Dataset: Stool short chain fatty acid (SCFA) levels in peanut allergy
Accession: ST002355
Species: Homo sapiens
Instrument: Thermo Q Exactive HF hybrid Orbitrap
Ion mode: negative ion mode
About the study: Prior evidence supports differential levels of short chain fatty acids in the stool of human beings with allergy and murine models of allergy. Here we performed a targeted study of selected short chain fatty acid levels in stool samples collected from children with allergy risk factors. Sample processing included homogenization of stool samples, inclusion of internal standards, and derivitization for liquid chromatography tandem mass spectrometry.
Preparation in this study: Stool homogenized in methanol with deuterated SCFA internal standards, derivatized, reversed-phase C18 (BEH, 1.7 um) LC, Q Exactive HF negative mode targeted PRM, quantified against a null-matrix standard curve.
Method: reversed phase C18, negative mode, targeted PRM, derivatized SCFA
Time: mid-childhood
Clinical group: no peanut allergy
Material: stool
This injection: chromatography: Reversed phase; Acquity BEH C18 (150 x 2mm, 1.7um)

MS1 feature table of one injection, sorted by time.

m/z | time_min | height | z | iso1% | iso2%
215.1644 | 10.75 | 1.2e4 | - | - | -
385.8792 | 10.75 | 6.5e3 | - | - | -
495.0976 | 10.76 | 2.4e4 | 1 | 23 | -
425.1611 | 10.76 | 1.7e4 | - | - | -
315.1804 | 10.76 | 1.2e4 | - | - | -
318.1065 | 10.76 | 1.0e4 | - | - | -
465.1012 | 10.76 | 7.8e3 | - | - | -
436.1004 | 10.77 | 1.9e4 | - | - | -
174.0009 | 10.77 | 7.8e3 | - | - | -
197.9221 | 10.78 | 7.1e3 | - | - | -
425.1246 | 10.78 | 7.0e3 | - | - | -
325.1109 | 10.79 | 8.0e3 | - | - | -
203.0554 | 10.79 | 6.8e3 | - | - | -
162.9112 | 10.79 | 7.0e3 | - | - | -
381.1346 | 10.80 | 1.6e4 | - | - | -
339.1265 | 10.80 | 8.3e3 | - | - | -
224.8822 | 10.80 | 8.1e3 | - | - | -
156.0653 | 10.80 | 6.0e3 | - | - | -
323.1495 | 10.80 | 2.5e4 | - | - | -
396.1455 | 10.80 | 8.2e3 | - | - | -
287.1860 | 10.80 | 6.3e3 | - | - | -
461.1221 | 10.80 | 6.2e3 | - | - | -
325.0784 | 10.81 | 1.4e4 | - | - | -
180.9289 | 10.81 | 8.0e3 | - | - | -
342.1455 | 10.81 | 7.2e3 | - | - | -
449.1218 | 10.81 | 6.8e3 | - | - | -
283.1367 | 10.81 | 5.7e3 | - | - | -
327.1437 | 10.81 | 1.8e4 | - | - | -
215.0089 | 10.81 | 1.1e4 | - | - | -
224.9205 | 10.81 | 7.6e3 | - | - | -
315.8326 | 10.81 | 7.5e3 | - | - | -
409.1454 | 10.81 | 6.5e3 | - | - | -
392.8691 | 10.81 | 6.2e3 | - | - | -
209.0116 | 10.81 | 5.7e3 | - | - | -
374.2079 | 10.82 | 1.8e4 | - | - | -
199.8985 | 10.82 | 1.0e4 | - | - | -
188.0342 | 10.82 | 6.2e3 | - | - | -
399.9190 | 10.82 | 5.8e3 | - | - | -
194.9048 | 10.83 | 7.7e3 | - | - | -
219.8446 | 10.83 | 7.5e3 | - | - | -
385.9382 | 10.83 | 6.4e3 | - | - | -
433.1859 | 10.83 | 6.0e3 | - | - | -
196.9458 | 10.83 | 1.1e4 | - | - | -
168.8351 | 10.83 | 7.4e3 | - | - | -
343.0790 | 10.84 | 1.5e4 | - | - | -
266.9472 | 10.84 | 1.2e4 | - | - | -
437.2035 | 10.84 | 6.7e3 | - | - | -
253.1439 | 10.84 | 6.3e3 | - | - | -
299.0624 | 10.84 | 1.5e4 | - | - | -
174.9959 | 10.84 | 1.4e4 | - | - | -
259.1909 | 10.84 | 8.2e3 | - | - | -
286.9077 | 10.84 | 6.3e3 | - | - | -
320.8702 | 10.84 | 6.2e3 | - | - | -
294.9844 | 10.84 | 6.2e3 | - | - | -
185.0420 | 10.84 | 6.1e3 | - | - | -
170.9842 | 10.85 | 7.6e3 | - | - | -
239.1281 | 10.85 | 7.4e3 | - | - | -
252.9960 | 10.85 | 6.4e3 | - | - | -
272.0439 | 10.85 | 1.6e4 | - | - | -
255.1208 | 10.85 | 9.0e3 | - | - | -
383.1336 | 10.85 | 6.9e3 | - | - | -
426.8475 | 10.85 | 5.8e3 | - | - | -
216.8529 | 10.86 | 7.2e3 | - | - | -
411.1328 | 10.86 | 7.0e3 | - | - | -
280.9377 | 10.86 | 6.8e3 | - | - | -
311.0714 | 10.86 | 5.9e3 | - | - | -
215.0916 | 10.86 | 8.6e3 | - | - | -
229.1801 | 10.86 | 7.8e3 | - | - | -
351.1231 | 10.87 | 1.0e4 | - | - | -
305.1178 | 10.87 | 6.9e3 | - | - | -
422.1829 | 10.87 | 1.7e4 | - | - | -
356.2284 | 10.87 | 1.2e4 | - | - | -
257.1753 | 10.87 | 9.1e3 | - | - | -
159.9806 | 10.87 | 6.5e3 | - | - | -
386.1719 | 10.87 | 6.0e3 | - | - | -
271.1910 | 10.88 | 1.7e4 | - | - | -
279.1055 | 10.88 | 6.2e3 | - | - | -
199.0966 | 10.89 | 6.9e3 | - | - | -
408.1538 | 10.89 | 6.6e3 | - | - | -
243.9554 | 10.89 | 6.1e3 | - | - | -
273.9178 | 10.89 | 5.9e3 | - | - | -
301.2014 | 10.89 | 5.9e3 | - | - | -
358.1114 | 10.89 | 5.8e3 | - | - | -
403.8777 | 10.89 | 5.8e3 | - | - | -
385.1685 | 10.89 | 2.5e4 | - | - | -
297.0621 | 10.89 | 2.4e4 | 1 | 19 | -
325.0803 | 10.89 | 1.4e4 | - | - | -
342.9469 | 10.89 | 6.5e3 | - | - | -
325.2845 | 10.89 | 5.8e3 | - | - | -
475.1377 | 10.90 | 8.0e3 | - | - | -
269.1390 | 10.90 | 6.8e3 | - | - | -
299.1857 | 10.90 | 6.6e3 | - | - | -
309.8560 | 10.90 | 6.2e3 | - | - | -
343.1390 | 10.91 | 9.1e3 | - | - | -
481.1450 | 10.91 | 1.9e4 | - | - | -
333.1291 | 10.91 | 1.3e4 | - | - | -
277.9059 | 10.91 | 8.5e3 | - | - | -
403.1288 | 10.91 | 7.2e3 | - | - | -
475.1278 | 10.91 | 6.7e3 | - | - | -
314.9233 | 10.91 | 6.0e3 | - | - | -
239.9344 | 10.92 | 6.8e3 | - | - | -
333.1353 | 10.94 | 9.7e3 | - | - | -
156.0654 | 10.94 | 6.0e3 | - | - | -
287.1497 | 10.94 | 1.1e4 | - | - | -
371.1236 | 10.94 | 7.5e3 | - | - | -
396.1456 | 10.94 | 6.0e3 | - | - | -
343.1851 | 10.95 | 7.9e3 | - | - | -
361.0627 | 10.95 | 7.7e3 | - | - | -
228.9933 | 10.95 | 5.7e3 | - | - | -
269.1543 | 10.96 | 9.1e3 | - | - | -
460.0855 | 10.96 | 6.2e3 | - | - | -
355.1391 | 10.96 | 7.6e3 | - | - | -
360.1740 | 10.97 | 6.1e3 | - | - | -
